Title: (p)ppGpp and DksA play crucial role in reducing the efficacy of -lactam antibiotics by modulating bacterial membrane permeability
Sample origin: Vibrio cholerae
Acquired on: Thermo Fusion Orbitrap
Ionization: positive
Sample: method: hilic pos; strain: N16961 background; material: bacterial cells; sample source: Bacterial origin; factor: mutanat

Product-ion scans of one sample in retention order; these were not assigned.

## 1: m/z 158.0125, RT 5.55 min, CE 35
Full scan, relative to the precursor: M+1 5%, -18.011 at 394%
58.065 <100> 97.992 <53>

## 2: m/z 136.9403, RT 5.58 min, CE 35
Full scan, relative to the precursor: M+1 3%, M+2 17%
66.924 <46> 66.997 <53> 79.879 <57> 81.070 <56> 91.054 <66> 119.036 <100>

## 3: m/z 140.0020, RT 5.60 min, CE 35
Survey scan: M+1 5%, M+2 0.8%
55.016 <60> 69.034 <100> 101.082 <74> 108.926 <70> 136.038 <72>

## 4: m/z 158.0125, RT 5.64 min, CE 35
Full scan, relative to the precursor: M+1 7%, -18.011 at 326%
58.065 <63> 70.065 <100> 74.910 <33> 87.011 <35> 116.071 <37>

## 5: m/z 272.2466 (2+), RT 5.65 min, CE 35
58.066 <100> 91.525 <17> 112.896 <28> 114.893 <37> 120.424 <17> 129.579 <18> 140.144 <39> 155.534 <19> 173.534 <45> 176.062 <18> 239.094 <19> 262.920 <18> 298.246 <18> 354.276 <20> 404.349 <26> 458.179 <23> 523.585 <21> 541.336 <20>

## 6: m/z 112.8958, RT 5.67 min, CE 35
66.053 <30> 75.044 <27> 112.896 <100>

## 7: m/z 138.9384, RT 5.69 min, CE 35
56.013 <37> 69.034 <100> 94.930 <40> 108.057 <37>

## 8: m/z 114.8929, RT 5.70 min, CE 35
55.054 <33> 67.055 <26> 69.070 <82> 79.055 <100> 96.081 <76> 97.065 <38> 114.894 <26>

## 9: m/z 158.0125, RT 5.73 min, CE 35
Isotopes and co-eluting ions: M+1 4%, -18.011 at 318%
58.203 <90> 58.275 <97> 64.386 <79> 87.619 <97> 125.696 <100> 136.660 <87>

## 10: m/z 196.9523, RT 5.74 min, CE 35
51.265 <41> 52.292 <43> 87.014 <43> 171.906 <44> 173.349 <50> 173.546 <100>

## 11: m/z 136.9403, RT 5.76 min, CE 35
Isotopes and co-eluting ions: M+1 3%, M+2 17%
81.070 <75> 119.036 <100> 128.084 <46>

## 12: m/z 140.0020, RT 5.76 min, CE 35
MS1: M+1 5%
62.074 <73> 69.034 <100> 76.995 <93> 90.954 <75> 99.016 <85> 122.969 <72> 128.846 <78>

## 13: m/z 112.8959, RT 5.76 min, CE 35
50.405 <34> 67.785 <32> 73.776 <33> 112.896 <100>

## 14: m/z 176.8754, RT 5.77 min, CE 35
50.035 <58> 56.050 <68> 67.063 <63> 78.042 <57> 93.955 <61> 112.982 <63> 115.117 <63> 118.087 <96> 119.945 <60> 134.968 <68> 154.013 <59> 176.876 <100>

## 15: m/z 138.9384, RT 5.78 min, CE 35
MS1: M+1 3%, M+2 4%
50.047 <43> 50.513 <53> 52.263 <56> 65.207 <53> 67.573 <52> 68.621 <65> 69.034 <100> 74.732 <47> 81.325 <55> 120.082 <62> 126.583 <58>

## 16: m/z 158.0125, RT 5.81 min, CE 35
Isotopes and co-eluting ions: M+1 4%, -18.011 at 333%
64.944 <98> 67.880 <89> 67.996 <100> 72.977 <89> 86.057 <86>

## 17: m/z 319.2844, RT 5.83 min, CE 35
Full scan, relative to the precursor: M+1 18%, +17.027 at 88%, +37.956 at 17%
54.083 <14> 59.049 <23> 71.016 <16> 94.930 <25> 112.896 <100> 169.079 <16>

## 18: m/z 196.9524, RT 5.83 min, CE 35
55.253 <89> 55.490 <99> 55.548 <83> 57.123 <85> 58.302 <99> 62.511 <92> 90.268 <78> 95.267 <83> 96.463 <93> 102.302 <95> 140.873 <100>

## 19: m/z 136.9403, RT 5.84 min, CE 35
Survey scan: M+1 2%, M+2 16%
61.043 <79> 81.070 <100> 100.093 <86> 119.910 <92>

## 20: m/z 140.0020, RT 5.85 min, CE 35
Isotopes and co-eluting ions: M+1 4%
50.374 <81> 54.566 <86> 63.011 <100> 67.659 <93> 69.034 <99> 132.870 <88>

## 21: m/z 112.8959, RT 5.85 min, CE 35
66.061 <45> 101.024 <37> 102.131 <45> 112.896 <100>

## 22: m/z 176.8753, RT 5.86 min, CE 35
86.018 <27> 96.053 <25> 118.087 <30> 146.063 <21> 156.048 <22> 176.876 <100>

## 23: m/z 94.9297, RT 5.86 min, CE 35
60.260 <100> 63.546 <82> 65.069 <73> 66.167 <75> 66.499 <74> 70.646 <75> 72.253 <99> 74.366 <84> 82.173 <78> 89.763 <72> 93.364 <83>

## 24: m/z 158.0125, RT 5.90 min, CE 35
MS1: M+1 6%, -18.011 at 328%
58.065 <100> 80.086 <74>

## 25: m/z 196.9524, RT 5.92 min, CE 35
51.430 <94> 53.198 <84> 59.072 <100> 90.202 <88> 100.273 <93> 112.773 <95> 115.431 <90> 176.754 <94>

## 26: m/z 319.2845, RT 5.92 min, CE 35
68.951 <19> 78.093 <20> 94.930 <47> 112.896 <100> 168.871 <25> 240.996 <21> 273.891 <20>

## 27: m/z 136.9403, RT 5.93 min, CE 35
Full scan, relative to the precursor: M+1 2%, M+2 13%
54.978 <70> 64.082 <81> 115.963 <82> 119.036 <100>

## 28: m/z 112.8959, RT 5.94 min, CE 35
53.016 <31> 68.082 <35> 78.004 <29> 112.896 <100>

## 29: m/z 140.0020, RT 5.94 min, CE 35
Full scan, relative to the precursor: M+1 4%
52.274 <26> 59.042 <22> 67.332 <22> 78.694 <25> 81.045 <100> 97.265 <28>

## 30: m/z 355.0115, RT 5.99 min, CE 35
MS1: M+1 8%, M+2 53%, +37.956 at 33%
51.919 <10> 52.994 <11> 62.038 <11> 77.934 <10> 82.007 <10> 98.084 <16> 103.076 <20> 125.842 <11> 132.066 <17> 142.074 <12> 143.082 <13> 160.061 <37> 177.033 <10> 201.088 <17> 210.934 <11> 246.804 <11> 247.095 <14> 294.992 <18> 309.007 <29> 355.013 <100>

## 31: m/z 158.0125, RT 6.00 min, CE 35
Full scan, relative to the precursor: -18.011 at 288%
58.066 <67> 70.065 <100> 102.092 <75>

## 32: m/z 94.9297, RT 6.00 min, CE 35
50.365 <93> 51.873 <90> 58.878 <81> 67.811 <98> 75.363 <100> 84.108 <84>

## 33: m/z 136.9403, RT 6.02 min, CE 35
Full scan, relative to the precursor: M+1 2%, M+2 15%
52.977 <19> 77.996 <21> 94.040 <19> 119.036 <100>

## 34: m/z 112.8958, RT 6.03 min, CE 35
50.351 <89> 54.034 <100> 61.195 <86> 61.967 <86> 63.735 <78> 80.429 <77>

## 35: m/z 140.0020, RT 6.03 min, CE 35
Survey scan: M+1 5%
56.187 <86> 61.085 <94> 77.679 <89> 80.346 <83> 80.642 <86> 81.045 <100> 91.469 <86> 122.503 <84>

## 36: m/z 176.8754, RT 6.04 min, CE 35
53.021 <31> 64.061 <25> 110.021 <32> 136.062 <100> 149.992 <37> 176.876 <52>

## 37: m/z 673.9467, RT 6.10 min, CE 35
55.044 <43> 60.937 <46> 85.934 <49> 90.021 <61> 107.030 <55> 150.000 <66> 154.001 <48> 156.887 <100> 192.796 <48> 209.217 <55> 545.408 <52> 556.223 <51> 661.852 <60>

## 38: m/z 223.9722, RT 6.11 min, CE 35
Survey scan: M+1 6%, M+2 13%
56.948 <82> 93.121 <93> 100.972 <85> 116.150 <90> 201.257 <100>

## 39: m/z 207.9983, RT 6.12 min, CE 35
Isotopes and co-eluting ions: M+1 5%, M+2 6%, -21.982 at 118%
56.050 <63> 61.080 <54> 64.080 <46> 74.060 <100> 169.831 <52> 171.827 <53> 207.999 <61>

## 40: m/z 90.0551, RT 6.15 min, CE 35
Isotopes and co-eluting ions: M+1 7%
60.425 <100>

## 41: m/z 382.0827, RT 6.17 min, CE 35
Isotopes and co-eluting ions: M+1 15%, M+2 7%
70.066 <10> 85.942 <8> 94.897 <8> 110.072 <14> 110.924 <8> 192.027 <8> 212.843 <13> 229.839 <9> 317.138 <9> 382.085 <100>

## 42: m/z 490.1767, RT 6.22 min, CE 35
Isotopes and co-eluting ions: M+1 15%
58.022 <55> 77.897 <51> 99.044 <82> 130.051 <59> 148.061 <100> 149.982 <70> 358.130 <49> 375.330 <51>

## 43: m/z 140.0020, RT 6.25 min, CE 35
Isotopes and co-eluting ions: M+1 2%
53.816 <11> 56.974 <12> 62.197 <12> 69.034 <16> 88.135 <14> 98.985 <100> 117.820 <12>

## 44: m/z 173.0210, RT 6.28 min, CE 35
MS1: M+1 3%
70.066 <17> 98.985 <100>

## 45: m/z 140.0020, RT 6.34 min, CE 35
50.672 <5> 69.034 <10> 87.547 <7> 98.985 <100> 102.601 <5> 124.452 <6> 129.487 <6>

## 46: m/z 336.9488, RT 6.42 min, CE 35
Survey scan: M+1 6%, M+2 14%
57.070 <43> 59.049 <92> 63.079 <28> 71.086 <38> 103.076 <62> 110.038 <28> 139.154 <30> 156.886 <50> 174.896 <84> 175.878 <29> 181.904 <30> 208.846 <33> 248.860 <28> 314.010 <29> 336.951 <100>

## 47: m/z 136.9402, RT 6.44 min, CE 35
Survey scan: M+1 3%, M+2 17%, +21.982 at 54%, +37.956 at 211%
58.041 <46> 72.073 <49> 76.044 <46> 108.139 <42> 119.036 <100> 132.054 <51>

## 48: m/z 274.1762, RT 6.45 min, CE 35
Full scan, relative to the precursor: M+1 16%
79.041 <36> 100.076 <100> 135.883 <37> 158.082 <50> 212.121 <35> 242.828 <35> 269.843 <39> 274.176 <65>

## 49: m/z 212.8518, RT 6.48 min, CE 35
94.930 <29> 112.113 <19> 212.853 <100>

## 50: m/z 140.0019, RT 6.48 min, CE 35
59.745 <37> 62.332 <37> 69.034 <65> 74.182 <37> 78.171 <37> 78.369 <38> 82.521 <41> 84.476 <39> 90.672 <40> 98.985 <100>

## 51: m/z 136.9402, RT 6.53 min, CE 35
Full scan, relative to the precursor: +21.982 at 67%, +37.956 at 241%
53.066 <78> 66.983 <77> 81.070 <99> 113.094 <85> 119.036 <100>
